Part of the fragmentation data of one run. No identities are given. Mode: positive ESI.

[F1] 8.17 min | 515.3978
{"data": [[105.0374, 0.68], [123.1132, 0.64], [163.0781, 0.87], [164.1176, 0.77], [173.0810, 0.84], [183.1105, 0.71], [198.1439, 0.68], [211.1027, 1.00], [217.1208, 0.68], [217.1853, 0.64], [297.2194, 0.84], [387.2511, 0.68], [512.5441, 0.71], [513.3510, 0.97]]}

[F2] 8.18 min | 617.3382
{"data": [[142.9369, 0.04], [237.0771, 0.03], [265.1068, 0.03], [337.1053, 0.05], [469.3524, 0.04], [491.3271, 0.03], [497.3821, 0.04], [498.3911, 0.05], [513.3823, 0.03], [537.3724, 0.05], [537.4246, 0.04], [538.4655, 0.08], [539.4692, 0.04], [617.3310, 1.00]]}

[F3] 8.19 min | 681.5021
{"data": [[133.0876, 0.10], [221.1415, 0.05], [333.1833, 0.04], [337.1045, 0.53], [338.1044, 0.13], [365.1366, 1.00], [366.1388, 0.32], [367.1390, 0.04], [515.3895, 0.04], [603.4453, 0.06], [617.3354, 0.04], [672.9871, 0.06], [673.4837, 0.04], [681.4934, 0.48]]}

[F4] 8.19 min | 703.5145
{"data": [[133.0832, 0.05], [163.0761, 0.07], [283.1286, 0.05], [295.1888, 0.05], [360.1865, 0.11], [365.1362, 1.00], [366.1368, 0.11], [393.2944, 0.10], [429.2701, 0.05], [463.2587, 0.08], [474.3532, 0.05], [603.4340, 0.06], [617.3309, 0.07], [703.5054, 0.17]]}

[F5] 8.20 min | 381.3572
{"data": [[91.0543, 0.77], [107.0893, 0.43], [117.0712, 0.46], [123.1130, 0.46], [133.0994, 0.61], [147.1130, 0.66], [159.1161, 0.62], [160.1180, 0.49], [161.1295, 0.75], [162.1341, 0.48], [227.1789, 0.57], [255.2046, 0.64], [261.2529, 1.00], [275.2695, 0.82]]}

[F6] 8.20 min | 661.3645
{"data": [[254.1393, 0.04], [287.1544, 0.05], [341.3383, 0.05], [541.4089, 0.13], [542.4079, 0.10], [557.4101, 0.04], [581.3969, 0.05], [650.9642, 0.11], [651.4719, 0.06], [653.4440, 0.06], [653.9516, 0.05], [654.4451, 0.04], [659.4832, 0.22], [661.3574, 1.00]]}

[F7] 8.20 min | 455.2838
{"data": [[116.0837, 0.04], [119.0025, 0.04], [119.0850, 0.04], [137.0951, 0.04], [141.1135, 0.05], [163.1434, 0.05], [164.1532, 0.06], [172.0675, 0.04], [173.1333, 0.04], [189.8332, 0.04], [317.2029, 0.04], [440.3531, 0.04], [441.3297, 0.04], [455.2772, 1.00]]}

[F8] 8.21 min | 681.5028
{"data": [[133.0864, 0.07], [177.1130, 0.09], [243.0956, 0.06], [337.1055, 0.64], [338.1051, 0.23], [339.1015, 0.08], [365.1359, 1.00], [366.1400, 0.46], [559.4182, 0.05], [598.4841, 0.10], [603.4409, 0.10], [678.3434, 0.09], [679.3270, 0.06], [681.4940, 0.38]]}

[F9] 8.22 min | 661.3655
{"data": [[133.0855, 0.20], [142.9373, 0.19], [151.0340, 0.14], [177.1106, 0.14], [221.1392, 0.21], [239.0858, 0.18], [243.1212, 0.14], [541.4060, 1.00], [542.4120, 0.25], [581.3947, 0.15], [650.9664, 0.32], [651.4685, 0.17], [653.4597, 0.16], [659.4783, 0.50]]}

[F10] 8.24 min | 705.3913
{"data": [[142.9375, 0.03], [151.0350, 0.04], [163.0749, 0.04], [239.0874, 0.06], [309.1321, 0.03], [361.2716, 0.03], [365.1344, 0.26], [366.1382, 0.06], [585.4309, 0.32], [586.4409, 0.08], [587.4402, 0.03], [601.4307, 0.04], [605.4506, 0.05], [705.3818, 1.00]]}

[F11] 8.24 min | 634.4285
{"data": [[221.1402, 0.06], [253.2915, 0.05], [283.1786, 0.05], [333.7858, 0.06], [502.8175, 0.06], [537.4389, 0.23], [538.4389, 0.12], [554.4617, 1.00], [555.4630, 0.26], [556.4637, 0.10], [559.4197, 0.29], [628.9504, 0.15], [629.4568, 0.08], [632.4631, 0.05]]}

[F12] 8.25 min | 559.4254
{"data": [[98.0593, 0.09], [117.0905, 0.08], [141.1075, 0.08], [145.0628, 0.09], [235.1718, 0.09], [257.9328, 0.08], [313.2276, 0.09], [355.2334, 0.10], [459.0438, 0.08], [475.8698, 0.09], [508.8586, 0.14], [509.3616, 0.08], [540.4363, 0.12], [559.4176, 1.00]]}

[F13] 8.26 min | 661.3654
{"data": [[142.9390, 0.02], [237.0733, 0.02], [239.0859, 0.03], [265.1011, 0.01], [337.0969, 0.02], [371.2171, 0.01], [541.4075, 0.11], [542.4123, 0.06], [543.4116, 0.02], [557.4053, 0.02], [581.3961, 0.03], [581.4612, 0.01], [582.4882, 0.02], [661.3563, 1.00]]}

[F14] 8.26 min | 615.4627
{"data": [[111.1184, 0.04], [124.0814, 0.04], [133.0868, 0.09], [141.1123, 0.04], [177.0880, 0.05], [241.1711, 0.04], [343.3200, 0.04], [473.2882, 0.05], [537.4365, 0.07], [538.4349, 0.05], [543.3943, 0.05], [606.9402, 0.24], [607.4362, 0.13], [615.4540, 1.00]]}

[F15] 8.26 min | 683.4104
{"data": [[143.1129, 0.04], [214.1541, 0.05], [337.0981, 0.06], [365.1377, 0.19], [366.1357, 0.08], [559.4152, 0.05], [560.4399, 0.05], [598.4882, 0.09], [599.4777, 0.04], [600.4969, 0.13], [603.4446, 1.00], [604.4474, 0.46], [605.4449, 0.12], [681.4778, 0.05]]}

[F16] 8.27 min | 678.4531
{"data": [[133.0855, 0.06], [206.8012, 0.06], [337.1030, 0.53], [338.1078, 0.14], [360.7073, 0.06], [365.1339, 1.00], [366.1418, 0.28], [367.1672, 0.06], [581.4584, 0.21], [582.4805, 0.09], [598.4895, 0.89], [599.4926, 0.20], [600.4941, 0.07], [603.4479, 0.29]]}

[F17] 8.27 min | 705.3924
{"data": [[142.9381, 0.03], [195.0576, 0.02], [239.0878, 0.04], [243.1193, 0.02], [287.1476, 0.02], [365.1349, 0.35], [366.1389, 0.06], [405.2975, 0.02], [585.4335, 0.22], [586.4374, 0.05], [603.4480, 0.02], [604.4439, 0.02], [605.4509, 0.03], [705.3835, 1.00]]}

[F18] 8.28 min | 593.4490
{"data": [[124.0782, 0.03], [133.0862, 0.10], [141.1171, 0.05], [177.1095, 0.04], [366.1369, 0.04], [575.4469, 0.03], [584.9253, 0.09], [585.4271, 0.08], [585.9288, 0.04], [587.4108, 0.04], [587.8943, 0.04], [590.3995, 0.03], [591.4091, 0.03], [593.4409, 1.00]]}

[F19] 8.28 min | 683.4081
{"data": [[267.1568, 0.05], [337.1056, 0.17], [338.1087, 0.12], [365.1335, 0.28], [366.1407, 0.12], [367.1416, 0.10], [389.2258, 0.05], [559.4246, 0.06], [582.4593, 0.05], [583.4938, 0.05], [599.4917, 0.07], [603.4424, 1.00], [604.4474, 0.46], [605.4473, 0.09]]}

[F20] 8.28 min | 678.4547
{"data": [[177.1039, 0.09], [337.1028, 0.50], [338.1090, 0.12], [361.2817, 0.06], [365.1352, 1.00], [366.1367, 0.29], [367.1293, 0.06], [581.4576, 0.12], [582.4699, 0.12], [598.4869, 0.62], [599.4932, 0.25], [600.5101, 0.07], [603.4442, 0.20], [675.4644, 0.05]]}

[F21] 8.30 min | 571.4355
{"data": [[102.0691, 0.16], [133.0859, 0.52], [155.0970, 0.15], [177.1105, 0.41], [265.1649, 0.20], [427.2166, 0.15], [540.5011, 0.15], [542.4352, 0.16], [562.9151, 1.00], [563.4120, 0.89], [563.9070, 0.28], [565.3932, 0.36], [565.8978, 0.35], [568.4399, 0.28]]}

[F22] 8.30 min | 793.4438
{"data": [[161.0850, 0.03], [255.2224, 0.03], [283.1206, 0.03], [337.1032, 0.04], [450.3240, 0.03], [651.3586, 0.03], [673.4861, 0.26], [674.4890, 0.12], [675.4974, 0.03], [691.4976, 0.03], [692.4955, 0.08], [693.4938, 0.10], [791.5201, 0.03], [793.4334, 1.00]]}

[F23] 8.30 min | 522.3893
{"data": [[115.1146, 0.18], [173.1538, 0.24], [233.1773, 0.14], [330.2372, 0.14], [510.8894, 0.41], [511.3937, 0.83], [511.8945, 0.36], [513.3668, 0.35], [513.8727, 0.24], [514.3680, 0.16], [519.4044, 0.39], [519.9045, 0.34], [520.4056, 0.15], [522.3829, 1.00]]}

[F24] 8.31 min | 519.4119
{"data": [[115.1113, 0.14], [173.1533, 0.54], [231.1938, 0.14], [232.1991, 0.12], [233.1751, 0.16], [269.7184, 0.18], [298.7434, 0.12], [327.7596, 0.13], [510.8909, 1.00], [511.3891, 0.72], [511.8933, 0.26], [513.3682, 0.65], [513.8694, 0.25], [514.3591, 0.11]]}

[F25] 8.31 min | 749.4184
{"data": [[173.1528, 0.04], [239.0883, 0.05], [243.1205, 0.02], [283.1147, 0.02], [585.4267, 0.02], [629.4593, 0.20], [630.4653, 0.07], [631.4532, 0.03], [647.4767, 0.06], [648.4788, 0.02], [649.4742, 0.02], [669.4716, 0.03], [747.5081, 0.02], [749.4075, 1.00]]}

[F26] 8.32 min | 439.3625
{"data": [[105.0337, 0.20], [107.0865, 0.15], [119.0862, 0.13], [123.1160, 0.22], [135.1140, 0.14], [143.0914, 0.13], [149.0590, 0.41], [149.0942, 0.19], [150.0657, 0.18], [157.1055, 0.15], [196.1280, 0.13], [206.1602, 0.12], [255.2303, 1.00], [256.2302, 0.18]]}

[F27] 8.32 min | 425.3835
{"data": [[107.0866, 0.41], [119.0866, 0.44], [135.1140, 0.25], [177.1629, 0.44], [203.1799, 0.36], [205.1939, 0.73], [217.1945, 0.32], [231.2105, 0.29], [245.2244, 0.29], [311.2788, 0.30], [329.2806, 0.50], [407.3652, 1.00], [408.3689, 0.28], [423.3629, 0.44]]}

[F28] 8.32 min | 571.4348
{"data": [[97.0655, 0.07], [102.0670, 0.08], [144.0778, 0.08], [166.1642, 0.06], [398.3638, 0.06], [453.9711, 0.06], [463.2582, 0.06], [539.5075, 0.07], [562.9152, 0.11], [563.4137, 0.16], [563.9092, 0.12], [569.2859, 0.06], [569.4509, 0.09], [571.4293, 1.00]]}

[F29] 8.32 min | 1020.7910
{"data": [[115.1141, 0.63], [173.1528, 0.89], [174.1575, 0.63], [189.9673, 0.37], [231.1960, 0.68], [289.2358, 1.00], [291.2069, 0.34], [306.8972, 0.39], [528.3976, 0.35], [582.4171, 0.37], [678.9105, 0.40], [698.5202, 0.37], [881.4625, 0.45], [1004.7567, 0.82]]}

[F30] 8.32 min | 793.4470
{"data": [[240.0945, 0.06], [265.1010, 0.06], [337.0996, 0.04], [365.1358, 0.05], [493.3510, 0.05], [673.4897, 0.25], [674.4897, 0.13], [675.4938, 0.05], [690.4714, 0.03], [691.4949, 0.07], [692.4926, 0.13], [693.5001, 0.08], [791.5709, 0.04], [793.4356, 1.00]]}

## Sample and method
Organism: Homo sapiens
MS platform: maXis
Preparation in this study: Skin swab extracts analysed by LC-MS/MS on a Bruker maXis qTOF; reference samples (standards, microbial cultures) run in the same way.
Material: skin swab
Title: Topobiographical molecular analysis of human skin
